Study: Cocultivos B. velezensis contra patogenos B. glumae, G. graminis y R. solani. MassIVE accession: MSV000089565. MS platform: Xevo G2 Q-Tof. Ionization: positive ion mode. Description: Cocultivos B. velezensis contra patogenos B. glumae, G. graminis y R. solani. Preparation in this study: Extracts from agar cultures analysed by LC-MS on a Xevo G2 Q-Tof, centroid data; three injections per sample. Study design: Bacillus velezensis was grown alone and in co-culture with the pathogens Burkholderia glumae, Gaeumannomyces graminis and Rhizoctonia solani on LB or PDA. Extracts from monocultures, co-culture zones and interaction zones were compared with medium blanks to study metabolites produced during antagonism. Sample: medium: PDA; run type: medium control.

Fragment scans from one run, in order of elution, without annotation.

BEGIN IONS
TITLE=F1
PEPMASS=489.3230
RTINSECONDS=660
489.325 999
345.206 409
287.166 106
346.210 97
187.077 13
91.058 12
172.094 11
303.168 11
146.060 11
END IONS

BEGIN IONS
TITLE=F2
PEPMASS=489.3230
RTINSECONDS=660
489.324 999
345.208 406
287.166 99
346.210 62
288.168 38
303.158 20
172.090 12
91.056 11
363.076 10
347.209 10
END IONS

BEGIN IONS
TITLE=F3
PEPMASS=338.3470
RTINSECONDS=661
95.088 999
83.088 904
93.073 759
81.073 750
97.104 643
69.073 475
109.104 471
135.120 460
79.058 358
111.084 358
121.105 353
107.088 336
91.058 311
114.094 268
97.066 261
100.078 235
111.120 211
254.291 173
71.089 158
149.137 158
86.063 147
85.103 134
83.055 121
125.101 115
72.047 109
77.042 107
98.070 105
91.051 103
67.058 99
86.106 77
98.101 73
108.091 73
72.084 70
191.180 68
59.983 64
139.116 64
END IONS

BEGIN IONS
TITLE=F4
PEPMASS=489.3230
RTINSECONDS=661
489.324 999
345.207 493
287.163 94
346.202 94
346.218 40
303.163 23
172.088 19
280.148 18
232.072 16
451.335 14
356.323 14
377.809 13
106.089 12
130.038 11
129.034 11
305.185 11
288.170 10
END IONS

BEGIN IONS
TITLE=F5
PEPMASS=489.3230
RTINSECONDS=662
489.321 999
345.209 310
346.206 106
287.164 68
304.167 21
182.005 20
73.049 16
384.958 15
303.156 14
85.106 13
288.165 13
132.106 13
417.231 10
390.081 10
233.194 8
289.205 8
116.057 8
193.195 8
345.251 8
136.131 8
147.072 8
201.085 8
381.190 8
401.003 8
129.028 7
175.150 7
180.940 7
223.087 7
347.219 7
354.108 7
387.938 7
233.006 7
293.097 7
386.402 7
91.053 6
193.022 6
END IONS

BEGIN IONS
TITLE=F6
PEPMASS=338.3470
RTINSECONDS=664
248.993 999
265.025 769
281.057 704
207.037 318
266.019 266
107.088 220
267.022 201
249.991 187
95.090 177
83.089 166
79.058 160
282.060 159
93.074 158
97.105 145
109.105 128
250.977 124
283.056 107
135.122 101
69.071 101
81.073 94
91.058 86
250.993 82
97.067 79
266.036 78
77.042 76
191.007 69
282.038 68
209.031 62
55.060 58
86.060 53
125.100 52
240.270 49
208.033 49
111.086 46
94.076 45
179.006 45
END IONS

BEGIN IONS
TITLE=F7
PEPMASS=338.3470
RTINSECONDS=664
248.992 999
265.025 892
281.057 707
207.037 262
249.995 224
250.993 181
191.005 176
267.016 168
266.025 165
95.088 160
282.057 159
83.088 148
97.104 136
93.072 130
205.027 116
69.072 101
283.048 83
96.088 78
97.067 78
107.090 78
81.074 72
111.084 70
67.058 56
73.050 54
121.102 52
91.056 49
208.036 42
192.982 40
206.021 38
193.990 38
109.102 37
135.119 37
100.077 35
114.095 34
86.064 33
178.998 32
END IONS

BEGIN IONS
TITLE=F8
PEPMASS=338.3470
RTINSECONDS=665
248.992 999
281.056 911
265.024 814
207.035 346
266.026 258
249.995 237
282.055 225
267.017 205
191.002 161
250.976 154
95.087 140
73.051 128
97.106 107
205.021 102
81.072 98
93.072 83
283.053 82
83.089 75
107.087 74
250.992 69
251.969 63
192.986 58
109.104 53
208.038 48
79.056 45
251.003 45
123.120 41
69.071 39
209.029 39
135.123 37
203.007 36
121.105 35
139.119 34
86.064 33
91.057 31
206.020 29
END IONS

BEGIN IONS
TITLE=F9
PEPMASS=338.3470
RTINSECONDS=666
265.024 999
248.992 991
281.056 855
266.027 256
250.988 236
207.036 224
282.057 222
249.995 188
205.018 185
267.020 170
283.051 166
83.089 135
93.072 131
107.087 126
191.005 120
95.089 99
81.072 96
97.104 95
209.013 95
69.072 81
79.056 78
208.034 63
67.057 59
73.051 56
97.069 52
135.120 48
251.990 46
149.133 39
268.006 38
109.104 37
220.959 35
228.128 34
100.081 33
192.985 31
252.954 30
266.995 28
END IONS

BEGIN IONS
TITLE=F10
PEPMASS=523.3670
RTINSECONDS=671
523.363 999
109.068 47
209.079 43
248.996 38
270.322 36
211.096 33
98.107 26
231.119 26
299.355 24
117.075 23
265.276 23
220.166 22
257.303 22
93.073 21
385.190 20
148.028 19
360.745 19
116.051 18
501.279 18
115.062 17
245.136 17
400.404 17
235.960 16
265.117 16
269.300 16
283.939 16
240.231 16
245.230 16
257.067 16
163.045 15
176.088 15
313.287 15
346.284 15
243.137 14
299.342 14
424.176 14
END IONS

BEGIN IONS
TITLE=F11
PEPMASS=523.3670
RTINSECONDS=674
523.363 999
116.056 117
166.173 81
122.100 78
85.103 71
88.027 63
484.363 51
89.065 50
89.031 48
186.093 45
110.069 44
140.146 44
97.035 42
299.252 41
328.969 39
483.331 39
211.100 38
119.095 37
208.168 37
484.396 37
95.092 35
108.999 35
299.354 35
367.916 35
377.207 35
411.181 34
454.372 34
89.057 32
208.046 32
231.154 32
313.278 32
463.919 32
170.155 31
177.096 31
153.125 30
349.146 30
END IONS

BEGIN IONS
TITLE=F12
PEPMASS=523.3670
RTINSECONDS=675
523.371 999
88.019 246
116.055 202
373.223 122
172.121 120
239.799 120
384.936 120
238.111 116
310.874 100
521.510 98
270.319 94
298.349 92
118.054 76
152.076 76
231.114 70
348.091 68
393.955 68
90.022 66
147.069 66
233.911 62
252.146 62
135.122 58
173.214 58
267.123 56
100.085 54
165.171 54
254.257 54
271.324 54
91.058 52
97.107 52
338.866 52
126.129 50
149.070 50
150.102 50
73.046 48
205.059 48
END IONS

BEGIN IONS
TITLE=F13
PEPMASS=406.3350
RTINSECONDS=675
147.067 999
281.056 491
184.076 373
265.022 346
360.323 332
207.039 327
149.047 253
281.042 104
361.330 99
120.090 94
198.124 82
248.994 82
267.007 77
131.027 67
220.995 62
236.155 62
149.139 58
347.176 51
104.988 48
117.080 48
300.895 48
226.214 46
143.089 44
148.027 44
161.139 44
167.093 41
173.133 41
188.096 41
227.023 41
104.059 39
116.059 39
133.103 39
185.086 39
187.011 39
256.008 39
125.006 38
END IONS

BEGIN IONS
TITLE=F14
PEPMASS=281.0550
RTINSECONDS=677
251.110 999
248.991 875
249.990 500
265.022 499
266.129 437
121.068 413
250.963 387
179.003 372
265.125 372
203.002 230
205.025 216
224.240 190
165.072 186
117.071 164
192.980 153
191.004 144
137.051 127
178.982 125
178.095 118
135.017 116
240.952 116
206.017 114
247.022 114
135.104 109
145.066 107
255.942 107
134.106 105
151.028 103
111.084 101
115.006 101
150.051 101
176.983 101
252.954 101
88.078 98
95.087 98
224.929 98
END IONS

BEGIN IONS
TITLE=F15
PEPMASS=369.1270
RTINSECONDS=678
147.068 999
149.049 477
73.049 391
281.054 220
248.991 217
265.026 213
267.001 189
328.968 166
324.331 155
326.970 149
148.066 148
250.969 129
327.969 124
207.039 103
266.031 102
184.072 69
83.093 67
268.266 67
205.014 65
252.944 65
208.070 62
267.999 62
268.976 59
191.004 54
251.988 52
329.074 52
95.088 42
282.047 41
282.074 41
192.979 41
172.107 40
299.063 39
224.026 38
329.964 32
132.038 30
222.960 30
END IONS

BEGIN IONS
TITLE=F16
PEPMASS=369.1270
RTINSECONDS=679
147.070 999
326.970 647
265.024 592
149.050 558
327.967 543
207.033 225
73.050 213
248.992 184
148.070 159
266.999 152
88.068 131
324.336 117
106.093 107
149.070 107
282.056 92
131.041 82
170.003 82
250.985 80
296.923 76
250.962 74
96.094 71
124.992 71
266.023 70
73.043 70
252.963 68
249.992 67
199.918 65
268.986 65
281.125 65
281.055 65
74.049 64
91.059 64
281.078 62
97.110 59
81.076 54
156.060 46
END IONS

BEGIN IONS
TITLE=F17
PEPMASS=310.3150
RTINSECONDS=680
83.088 999
69.072 757
93.073 692
79.057 564
81.072 484
97.104 453
109.104 410
77.042 343
97.067 339
91.057 314
135.121 298
95.089 282
121.108 275
107.092 228
67.058 224
100.079 218
111.082 205
94.072 112
268.307 105
112.087 104
125.098 104
144.141 104
209.875 101
98.106 100
114.131 98
72.085 82
82.075 82
71.089 80
110.097 80
123.121 77
83.051 76
149.136 72
128.109 69
70.075 68
122.108 68
275.979 66
END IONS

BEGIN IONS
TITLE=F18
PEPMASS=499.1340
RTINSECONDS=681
499.137 999
116.056 166
176.068 94
231.024 89
209.069 87
156.137 78
118.038 74
268.023 72
483.365 64
119.088 55
156.887 55
181.085 54
381.375 54
383.284 51
107.079 46
148.090 46
210.148 44
128.151 43
224.166 41
231.256 40
100.080 38
136.063 38
162.039 38
196.014 38
209.044 38
261.198 38
317.221 38
328.311 38
108.049 37
227.127 37
276.275 37
287.026 37
308.133 37
353.096 37
404.113 37
118.071 35
END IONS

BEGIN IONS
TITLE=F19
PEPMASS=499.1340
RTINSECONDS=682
499.131 999
316.204 46
209.774 46
420.805 42
240.231 40
212.168 28
411.263 27
352.128 26
363.775 26
166.128 23
207.014 23
247.144 23
183.106 22
359.118 22
396.217 22
430.105 22
204.091 22
489.543 22
119.088 21
176.147 19
250.154 19
289.293 19
438.810 19
479.359 19
211.007 19
206.080 18
128.149 17
174.125 17
223.138 17
252.191 17
209.191 17
130.082 16
172.119 16
269.010 16
283.056 16
53.012 15
END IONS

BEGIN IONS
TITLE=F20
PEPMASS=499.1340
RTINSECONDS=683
499.133 999
97.073 62
93.076 54
88.025 40
116.055 39
188.140 35
456.048 35
123.049 33
324.215 29
377.224 27
337.188 25
346.249 23
402.264 23
91.053 22
209.043 22
326.991 22
373.209 22
408.250 22
135.117 21
331.169 21
407.132 21
241.092 20
286.027 20
391.403 20
457.337 20
147.121 20
181.062 20
206.079 20
218.146 20
385.175 20
459.373 20
118.053 19
151.046 19
152.092 19
245.034 19
171.004 18
END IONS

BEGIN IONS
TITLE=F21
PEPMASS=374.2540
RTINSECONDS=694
177.131 999
91.057 543
119.088 382
137.099 359
178.134 119
149.136 112
161.100 108
133.104 102
135.084 92
105.072 66
198.131 59
134.112 59
92.061 51
149.099 48
162.103 36
181.103 31
131.088 28
117.073 26
106.070 26
120.091 25
122.074 23
107.088 23
138.101 20
END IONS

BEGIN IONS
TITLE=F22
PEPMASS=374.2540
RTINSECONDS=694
177.131 999
91.057 525
137.099 320
119.088 308
178.134 124
161.098 114
135.083 108
133.103 100
149.136 94
198.130 55
105.072 54
134.111 47
149.099 40
181.103 38
117.071 36
162.105 31
138.103 29
92.061 28
122.075 22
136.089 22
120.091 22
END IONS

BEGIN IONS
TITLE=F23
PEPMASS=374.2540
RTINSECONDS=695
177.131 999
91.057 450
119.088 333
137.100 279
161.099 147
178.134 113
149.135 112
135.084 110
133.104 108
134.110 47
105.071 46
149.098 43
198.131 41
86.100 37
122.075 33
92.060 29
117.073 24
162.108 22
138.104 22
133.066 21
107.090 20
END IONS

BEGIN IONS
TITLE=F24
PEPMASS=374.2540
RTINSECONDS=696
177.131 999
91.057 500
119.088 329
137.099 291
135.082 135
149.135 115
178.133 104
105.069 101
86.099 99
161.097 85
133.104 75
134.110 59
149.099 57
107.089 37
122.074 36
92.060 32
120.091 30
181.105 27
138.102 26
93.074 23
117.074 23
198.129 23
END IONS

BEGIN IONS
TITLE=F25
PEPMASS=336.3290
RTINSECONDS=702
95.088 999
81.072 695
109.104 434
83.088 327
93.073 309
79.057 286
91.057 283
97.103 260
105.072 255
69.073 205
107.088 179
67.057 167
121.103 155
133.105 153
97.067 126
119.088 119
111.082 118
135.120 115
77.042 100
123.119 96
147.119 76
100.078 58
149.137 56
114.094 52
125.099 51
98.103 46
86.063 45
82.077 40
84.086 40
298.314 38
110.108 35
96.091 35
92.061 33
108.092 31
80.059 29
137.135 27
END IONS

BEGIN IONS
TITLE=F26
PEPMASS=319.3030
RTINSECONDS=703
265.021 999
248.990 870
121.104 317
188.056 259
281.056 228
123.117 223
133.108 199
109.106 174
135.115 167
150.107 167
266.015 134
235.884 96
239.174 92
205.014 85
214.167 82
249.018 78
146.096 68
159.109 66
161.142 66
203.116 66
319.300 66
102.949 63
119.098 63
120.917 63
149.135 63
155.077 63
174.096 63
191.003 63
107.086 61
250.974 61
193.990 59
250.954 59
250.964 59
302.302 59
105.074 56
124.123 56
END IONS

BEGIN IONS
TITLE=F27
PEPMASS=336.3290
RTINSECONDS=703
95.088 999
81.073 667
93.073 427
109.104 395
91.057 337
83.088 313
79.056 257
107.088 257
97.104 217
67.057 208
69.073 205
105.072 203
121.104 191
97.068 140
119.089 135
123.121 131
133.103 129
135.119 105
77.042 103
111.083 75
298.315 75
96.090 65
114.095 62
86.062 57
100.080 50
149.134 50
147.121 47
161.134 47
82.075 41
125.099 38
83.052 35
123.082 35
110.106 34
94.076 33
108.092 31
109.072 27
END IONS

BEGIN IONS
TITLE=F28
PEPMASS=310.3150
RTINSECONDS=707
72.047 999
114.093 107
100.081 106
73.049 81
128.111 61
156.142 36
310.316 33
93.075 32
97.101 30
111.083 29
268.300 24
142.124 22
END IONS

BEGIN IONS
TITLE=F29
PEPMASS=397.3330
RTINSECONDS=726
397.331 999
132.094 157
125.004 149
121.102 127
91.055 116
105.070 116
173.136 112
325.992 108
230.252 100
149.135 96
324.984 96
264.272 92
187.148 82
161.104 78
201.156 76
109.104 71
318.850 69
185.081 67
191.186 67
174.133 63
110.108 59
135.114 59
81.070 57
213.057 55
74.047 53
82.073 53
153.137 53
267.018 53
294.946 53
83.088 51
357.149 51
369.398 51
71.076 49
148.030 49
149.027 49
339.195 49
END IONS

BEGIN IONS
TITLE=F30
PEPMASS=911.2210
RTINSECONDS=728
911.222 999
343.020 13
221.081 13
342.023 10
283.049 9
147.068 7
281.056 7
269.008 6
END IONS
